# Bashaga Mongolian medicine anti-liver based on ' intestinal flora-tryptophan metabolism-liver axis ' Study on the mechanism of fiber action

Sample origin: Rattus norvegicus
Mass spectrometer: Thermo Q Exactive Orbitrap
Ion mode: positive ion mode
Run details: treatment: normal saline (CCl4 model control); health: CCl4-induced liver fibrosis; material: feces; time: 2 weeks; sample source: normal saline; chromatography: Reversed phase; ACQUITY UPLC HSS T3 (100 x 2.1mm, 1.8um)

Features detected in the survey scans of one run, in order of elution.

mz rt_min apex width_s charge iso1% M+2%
261.2215 7.47 6.5e5 11 - - -
468.3687 7.47 6.1e5 9 - - -
383.3310 7.47 5.9e5 11 1 25 -
313.2737 7.47 5.2e5 20 1 21 -
556.3694 7.47 4.0e5 11 - - -
295.2633 7.47 2.8e5 13 - - -
626.4417 7.47 2.5e5 9 - - -
454.3896 7.47 2.3e5 17 - - -
300.2722 7.47 1.8e5 11 - - -
303.2320 7.47 1.7e5 28 - - -
729.4095 7.47 1.4e5 22 - - -
327.2531 7.47 1.2e5 26 - - -
428.3737 7.50 1.1e6 11 1 31 -
661.5248 7.50 7.2e5 13 1 50 -
431.3139 7.50 4.5e5 11 - - -
371.2796 7.50 4.5e5 20 - - -
427.2844 7.50 1.8e5 13 - - -
511.3042 7.50 1.4e5 42 - - -
545.3235 7.50 1.2e5 11 - - -
233.1539 7.54 2.2e5 20 - - -
387.2894 7.54 1.8e5 20 - - -
439.3209 7.58 1.5e6 9 1 24 -
278.1879 7.58 5.5e5 13 - - -
148.1333 7.58 5.4e5 11 - - -
554.4207 7.58 5.2e5 9 - - -
144.0657 7.58 3.5e5 20 - - -
360.2277 7.58 3.0e5 52 - - -
387.2531 7.58 2.7e5 15 - - -
481.3294 7.58 2.5e5 13 - - -
485.3255 7.58 1.9e5 11 - - -
399.3622 7.58 1.8e5 11 - - -
477.3209 7.58 1.5e5 15 - - -
661.4057 7.58 1.1e5 57 - - -
437.3263 7.58 1.1e5 26 - - -
389.7503 7.58 1.1e5 24 - - -
304.3000 7.58 1.0e5 41 - - -
659.3540 7.61 5.5e5 17 - - -
355.2633 7.61 5.4e5 13 1 29 -
543.2916 7.61 4.9e5 15 1 27 -
565.2736 7.61 3.1e5 13 - - -
321.2425 7.61 2.4e5 17 - - -
566.4277 7.61 1.9e5 9 - - -
513.3190 7.61 1.3e5 44 - - -
369.2791 7.61 1.3e5 11 - - -
441.3730 7.65 1.2e6 9 1 27 -
423.3623 7.65 1.2e6 15 1 31 -
385.3468 7.65 7.5e5 11 - - -
307.2270 7.65 3.1e5 17 - - -
130.1541 7.65 2.1e5 22 - - -
339.2534 7.65 1.6e5 11 - - -
501.3034 7.65 1.4e5 17 - - -
441.3369 7.68 1.3e6 13 - - -
177.1640 7.68 9.5e5 11 - - -
233.1901 7.68 8.5e5 15 - - -
189.1640 7.68 7.9e5 11 - - -
391.3360 7.68 7.7e5 9 - - -
215.1796 7.68 7.1e5 9 - - -
221.1902 7.68 6.6e5 9 - - -
219.1745 7.68 6.3e5 11 - - -
245.1902 7.68 6.0e5 11 - - -
187.1484 7.68 5.7e5 11 - - -
201.1639 7.68 5.3e5 11 - - -
271.2269 7.68 4.4e5 11 - - -
405.3002 7.68 4.4e5 13 - - -
786.4476 7.68 3.3e5 33 - - -
229.1951 7.68 3.0e5 9 - - -
327.2683 7.68 2.8e5 9 - - -
145.1014 7.68 2.7e5 13 - - -
177.1275 7.68 2.2e5 15 - - -
217.1954 7.68 2.2e5 35 - - -
173.1327 7.68 2.2e5 17 - - -
473.3088 7.68 1.9e5 11 - - -
211.1118 7.68 1.6e5 17 - - -
105.0704 7.68 1.3e5 9 - - -
193.1590 7.72 1.0e6 11 - - -
544.3377 7.72 6.8e5 9 - - -
702.4631 7.72 6.3e5 15 1 37 -
203.1797 7.72 6.1e5 11 - - -
175.1483 7.72 5.7e5 13 - - -
485.3621 7.72 5.0e5 9 - - -
337.2739 7.72 4.7e5 11 - - -
237.2215 7.72 4.4e5 9 - - -
133.1014 7.72 4.2e5 13 - - -
207.1746 7.72 3.8e5 13 - - -
255.2320 7.72 3.6e5 9 - - -
147.1170 7.72 3.5e5 13 - - -
161.1326 7.72 3.2e5 15 - - -
163.1483 7.72 2.7e5 24 - - -
159.1171 7.72 2.5e5 13 - - -
119.0859 7.72 2.1e5 15 - - -
660.3568 7.72 2.1e5 22 - - -
397.3469 7.72 1.8e5 31 - - -
395.3311 7.72 1.7e5 33 - - -
804.5309 7.72 1.6e5 13 - - -
719.4482 7.72 1.6e5 33 - - -
191.1795 7.72 1.5e5 37 - - -
131.0857 7.72 1.4e5 20 - - -
172.1697 7.72 1.4e5 24 - - -
422.2748 7.72 1.4e5 24 - - -
273.2213 7.72 1.3e5 17 - - -
384.2382 7.72 1.3e5 70 - - -
125.0964 7.72 1.1e5 17 - - -
299.2582 7.76 1.8e6 20 1 22 -
457.3315 7.76 1.6e6 11 1 37 -
599.3943 7.76 1.4e6 7 1 37 -
264.2404 7.76 8.9e5 9 - - -
397.3832 7.76 8.8e5 26 1 35 -
621.3760 7.76 5.7e5 7 - - -
411.3261 7.76 5.0e5 15 1 31 -
397.3104 7.76 5.0e5 11 - - -
359.2947 7.76 5.0e5 9 - - -
407.3309 7.76 4.7e5 11 - - -
259.2057 7.76 3.5e5 11 - - -
149.1327 7.76 3.1e5 28 - - -
572.4372 7.76 2.8e5 7 - - -
231.1746 7.76 2.7e5 13 - - -
221.1537 7.76 2.7e5 11 - - -
326.2877 7.76 2.5e5 11 - - -
515.3351 7.76 2.4e5 26 - - -
165.1276 7.76 1.6e5 26 - - -
199.1696 7.76 1.6e5 20 - - -
167.1432 7.76 1.6e5 20 - - -
211.1695 7.76 1.5e5 20 - - -
137.0962 7.76 1.3e5 26 - - -
181.1589 7.76 1.3e5 17 - - -
155.1068 7.76 1.1e5 26 - - -
255.2108 7.76 1.1e5 24 - - -
716.4424 7.79 1.3e6 13 1 33 -
132.5314 7.79 1.1e6 107 - - -
365.2688 7.79 1.1e6 9 - - -
320.1048 7.79 6.6e5 7 - - -
319.0965 7.79 5.6e5 9 - - -
482.3609 7.79 5.4e5 9 - - -
112.5199 7.79 4.7e5 26 - - -
429.3366 7.79 4.5e5 20 - - -
475.3423 7.79 2.5e5 20 - - -
447.3472 7.79 2.0e5 31 - - -
721.3976 7.79 2.0e5 13 - - -
151.0756 7.79 1.8e5 31 - - -
191.1067 7.79 1.7e5 48 - - -
465.3579 7.79 1.6e5 13 - - -
487.3404 7.79 1.6e5 13 - - -
423.2895 7.79 1.5e5 24 - - -
787.4505 7.79 1.4e5 24 - - -
479.2776 7.79 1.4e5 9 - - -
301.2163 7.79 1.3e5 17 - - -
153.1276 7.79 1.1e5 22 - - -
608.4308 7.83 1.2e6 9 - - -
317.2090 7.83 5.3e5 9 - - -
267.2319 7.83 4.0e5 20 1 24 -
179.1433 7.83 3.2e5 20 - - -
296.2301 7.83 2.9e5 22 - - -
168.0656 7.83 2.8e5 7 - - -
265.1799 7.83 2.7e5 15 - - -
437.3049 7.83 2.0e5 13 - - -
470.2752 7.83 2.0e5 50 - - -
395.2927 7.83 1.4e5 20 - - -
461.2882 7.83 1.2e5 37 - - -
440.3587 7.87 6.1e5 11 - - -
312.3626 7.87 2.3e5 20 - - -
329.1577 7.87 1.0e5 20 - - -
468.3088 7.90 1.7e6 9 1 24 -
441.3002 7.90 8.1e5 9 1 47 -
437.3415 7.90 7.4e5 11 1 42 -
335.2792 7.90 5.7e5 7 - - -
200.2277 7.90 5.7e5 48 - - -
630.4421 7.90 4.5e5 9 - - -
396.3323 7.90 4.5e5 13 - - -
455.3159 7.90 4.2e5 9 - - -
291.2528 7.90 4.0e5 7 - - -
313.2351 7.90 3.7e5 9 - - -
312.2534 7.90 3.3e5 20 - - -
165.0913 7.90 2.4e5 46 - - -
377.2677 7.90 2.3e5 20 - - -
130.1541 7.90 2.3e5 22 - - -
205.1226 7.90 1.8e5 50 - - -
401.2876 7.90 1.7e5 9 - - -
324.2017 7.90 1.3e5 48 - - -
214.2531 7.90 1.3e5 17 - - -
461.3262 7.90 1.2e5 52 - - -
200.2218 7.90 1.2e5 63 - - -
389.7501 7.90 1.1e5 35 - - -
330.2639 7.94 1.0e6 11 - - -
359.2945 7.94 8.6e5 9 1 28 -
439.3206 7.94 5.7e5 13 - - -
355.1776 7.94 5.5e5 11 - - -
373.2738 7.94 4.5e5 28 - - -
396.2045 7.94 3.3e5 15 - - -
197.1537 7.94 2.9e5 13 - - -
413.2665 7.94 2.5e5 9 - - -
499.3404 7.94 2.0e5 11 - - -
357.1737 7.94 1.7e5 9 - - -
170.4694 7.94 1.5e5 13 - - -
157.9942 7.94 1.2e5 92 - - -
169.1225 7.94 1.1e5 15 - - -
147.1211 7.94 1.1e5 37 - - -
130.1659 7.94 1.0e5 61 - - -
295.2268 7.98 1.4e6 24 - - -
464.3137 7.98 9.9e5 11 1 23 -
245.2263 7.98 9.6e5 11 1 19 -
453.3363 7.98 7.9e5 9 - - -
435.3260 7.98 4.5e5 6 - - -
132.0354 7.98 3.7e5 55 - - -
293.2475 7.98 3.2e5 13 - - -
151.1119 7.98 1.4e5 26 - - -
385.3103 7.98 1.3e5 13 - - -
357.2788 8.01 1.8e6 13 1 30 -
138.9955 8.01 1.8e6 9 - - -
128.9510 8.01 1.4e6 9 - - -
153.0111 8.01 1.4e6 9 - - -
111.9849 8.01 1.1e6 9 - - -
441.3731 8.01 1.1e6 9 1 38 -
205.0172 8.01 9.7e5 9 - - -
155.9907 8.01 6.8e5 9 - - -
130.9666 8.01 6.6e5 13 - - -
166.9909 8.01 6.5e5 9 - - -
179.9857 8.01 6.3e5 13 - - -
394.2039 8.01 5.6e5 11 - - -
167.9820 8.01 5.2e5 11 - - -
111.9688 8.01 5.1e5 11 - - -
586.4163 8.01 3.2e5 11 - - -
166.9833 8.01 2.7e5 13 - - -
354.9317 8.01 2.4e5 22 - - -
193.0067 8.01 2.2e5 52 - - -
498.2834 8.01 1.9e5 13 - - -
167.9860 8.01 1.6e5 22 - - -
213.9831 8.01 1.5e5 22 - - -
166.9546 8.01 1.2e5 44 - - -
291.1955 8.01 1.2e5 20 - - -
311.2581 8.05 1.0e6 17 1 21 -
322.2741 8.05 5.0e5 11 - - -
306.2793 8.05 3.5e5 11 - - -
405.3515 8.05 2.3e5 11 - - -
527.3734 8.05 1.9e5 9 - - -
453.3577 8.05 1.5e5 24 - - -
469.3305 8.05 1.4e5 35 - - -
542.3904 8.08 7.4e5 9 - - -
349.2351 8.08 6.4e5 9 - - -
481.2930 8.08 5.6e5 9 1 37 -
717.3959 8.08 5.0e5 24 1 37 -
203.1067 8.08 3.3e5 7 - - -
391.3360 8.08 2.8e5 9 - - -
478.2933 8.08 2.6e5 11 - - -
389.2484 8.08 2.5e5 61 - - -
316.1833 8.08 2.3e5 41 - - -
161.0963 8.08 1.8e5 13 - - -
365.1362 8.08 1.7e5 11 - - -
163.0755 8.08 1.7e5 15 - - -
461.3628 8.08 1.6e5 13 - - -
431.3525 8.08 1.5e5 37 - - -
132.1659 8.08 1.4e5 61 - - -
739.3772 8.08 1.3e5 20 - - -
245.1901 8.08 1.3e5 13 - - -
614.4109 8.08 1.2e5 11 - - -
405.3002 8.12 1.6e6 7 - - -
409.3315 8.12 1.6e6 9 1 24 -
498.3642 8.12 8.4e5 9 - - -
427.2822 8.12 7.2e5 7 - - -
484.3423 8.12 6.2e5 9 - - -
391.3207 8.12 5.9e5 9 - - -
510.3551 8.12 4.9e5 9 - - -
225.0911 8.12 3.9e5 9 - - -
453.3190 8.12 3.5e5 7 - - -
209.0962 8.12 3.3e5 17 - - -
548.3708 8.12 2.7e5 11 - - -
418.2695 8.12 1.8e5 78 - - -
601.3334 8.12 1.6e5 22 - - -
413.3783 8.16 1.7e5 28 - - -
497.3244 8.19 8.0e5 9 1 47 -
209.1901 8.19 3.9e5 7 - - -
508.3768 8.19 2.7e5 9 - - -
454.3378 8.23 9.3e5 9 - - -
421.3467 8.23 8.0e5 11 1 39 -
146.0602 8.23 4.1e5 15 - - -
192.0656 8.23 2.6e5 11 - - -
481.3294 8.23 1.5e5 9 - - -
350.2387 8.23 1.4e5 20 - - -
632.3620 8.23 1.1e5 52 - - -
423.3259 8.27 1.6e6 11 1 36 -
383.2946 8.27 8.7e5 7 - - -
774.4840 8.27 7.3e5 13 1 41 -
401.3054 8.27 4.1e5 7 - - -
385.3467 8.27 3.5e5 13 - - -
399.2718 8.27 2.7e5 9 - - -
359.2791 8.27 2.4e5 13 - - -
760.5042 8.27 2.1e5 9 - - -
410.3116 8.30 9.9e5 11 - - -
177.1640 8.30 8.4e5 11 - - -
387.2894 8.30 6.5e5 11 - - -
369.2791 8.30 5.6e5 9 - - -
471.3470 8.30 5.3e5 9 1 34 -
247.1694 8.30 2.5e5 13 - - -
251.1643 8.30 1.8e5 11 - - -
125.9645 8.30 1.1e5 22 - - -
214.2167 8.34 1.8e6 9 1 14 -
351.2894 8.34 7.7e5 7 - - -
395.2770 8.34 2.0e5 13 - - -
330.3002 8.34 1.5e5 24 - - -
162.1126 8.34 1.1e5 22 - - -
440.2861 8.34 1.1e5 31 - - -
200.0128 8.34 1.1e5 81 - - -
409.3314 8.38 1.3e6 9 1 32 -
313.2737 8.38 5.0e5 11 - - -
457.3680 8.38 4.9e5 17 1 32 -
361.2739 8.38 4.3e5 7 - - -
451.3514 8.38 2.6e5 13 - - -
359.2584 8.38 2.5e5 11 - - -
463.3421 8.38 2.3e5 65 - - -
375.2527 8.38 2.1e5 9 - - -
844.4894 8.38 1.5e5 22 - - -
113.5188 8.38 1.0e5 30 - - -
357.2789 8.41 1.1e6 13 1 25 -
366.2851 8.41 1.1e6 9 - - -
499.3397 8.41 5.7e5 11 - - -
515.3193 8.41 5.5e5 9 - - -
428.3608 8.41 5.3e5 20 - - -
351.2530 8.41 4.8e5 11 - - -
445.3683 8.41 4.3e5 9 - - -
371.2406 8.41 4.0e5 9 - - -
331.2842 8.41 3.6e5 15 - - -
400.2606 8.41 2.9e5 9 - - -
381.2613 8.41 2.3e5 11 - - -
286.2741 8.41 2.1e5 11 - - -
383.3674 8.41 1.9e5 22 - - -
319.2253 8.41 1.4e5 17 - - -
151.0755 8.41 1.3e5 17 - - -
118.0866 8.41 1.1e5 20 - - -
111.0245 8.41 1.0e5 20 - - -
363.2895 8.45 1.1e6 11 - - -
495.3084 8.45 7.2e5 22 1 25 -
401.2684 8.45 3.4e5 13 - - -
433.3315 8.45 2.8e5 13 - - -
343.2302 8.45 2.3e5 13 - - -
305.2475 8.45 2.1e5 13 - - -
191.1068 8.45 2.1e5 9 - - -
286.9065 8.45 1.3e5 28 - - -
431.3153 8.45 1.0e5 37 - - -
121.0288 8.48 1.1e6 9 - - -
345.2042 8.48 6.6e5 24 2 30 -
775.4373 8.48 6.2e5 17 1 37 -
301.1410 8.48 6.0e5 7 - - -
689.4004 8.48 4.3e5 20 - - -
630.4786 8.48 2.7e5 11 - - -
134.0603 8.48 2.7e5 9 - - -
395.2406 8.48 2.0e5 11 - - -
797.4190 8.48 2.0e5 20 - - -
160.9838 8.48 1.6e5 139 - - -
200.2526 8.48 1.3e5 35 - - -
419.3519 8.48 1.3e5 17 - - -
547.2729 8.48 1.1e5 39 - - -
171.9931 8.52 9.4e5 9 - - -
195.9937 8.52 9.2e5 9 - - -
138.9955 8.52 8.5e5 13 - - -
112.5201 8.52 7.7e5 69 - - -
110.5193 8.52 7.3e5 13 - - -
108.0234 8.52 6.8e5 11 - - -
130.5219 8.52 6.0e5 13 - - -
732.5098 8.52 5.6e5 9 - - -
344.2798 8.52 5.1e5 13 - - -
172.9565 8.52 4.3e5 9 - - -
132.0353 8.52 4.2e5 28 - - -
111.0166 8.52 1.8e5 50 - - -
130.1551 8.52 1.7e5 20 - - -
213.9831 8.52 1.6e5 13 - - -
326.1964 8.52 1.6e5 41 - - -
479.2773 8.52 1.6e5 24 - - -
200.2222 8.52 1.6e5 28 - - -
100.9571 8.52 1.6e5 88 - - -
711.3818 8.52 1.5e5 20 - - -
612.3222 8.52 1.5e5 76 - - -
123.0920 8.52 1.4e5 15 - - -
185.9891 8.52 1.3e5 28 - - -
216.2324 8.52 1.3e5 13 - - -
732.5459 8.52 1.1e5 28 - - -
247.2421 8.56 1.8e6 13 - - -
149.1326 8.56 7.1e5 11 - - -
411.3626 8.56 6.5e5 20 1 34 -
135.1170 8.56 4.9e5 13 - - -
205.1952 8.56 4.9e5 11 - - -
207.1746 8.56 4.8e5 11 - - -
163.1482 8.56 4.7e5 11 - - -
212.1434 8.56 4.4e5 13 - - -
205.1589 8.56 3.6e5 11 - - -
199.1695 8.56 3.0e5 9 - - -
217.1953 8.56 2.8e5 15 - - -
367.3358 8.56 1.7e5 24 - - -
228.0077 8.56 1.2e5 35 - - -
459.3105 8.56 1.2e5 26 - - -
100.0117 8.56 1.2e5 39 - - -
409.3466 8.59 1.5e6 11 - - -
341.2840 8.59 1.2e6 9 - - -
397.3102 8.59 1.0e6 9 - - -
487.3759 8.59 6.9e5 11 - - -
688.4843 8.59 6.6e5 6 - - -
398.2201 8.59 6.4e5 9 - - -
679.4756 8.59 6.2e5 11 - - -
325.6842 8.59 4.8e5 15 - - -
647.4493 8.59 4.0e5 22 - - -
195.1746 8.59 3.6e5 6 - - -
329.2477 8.59 3.5e5 6 - - -
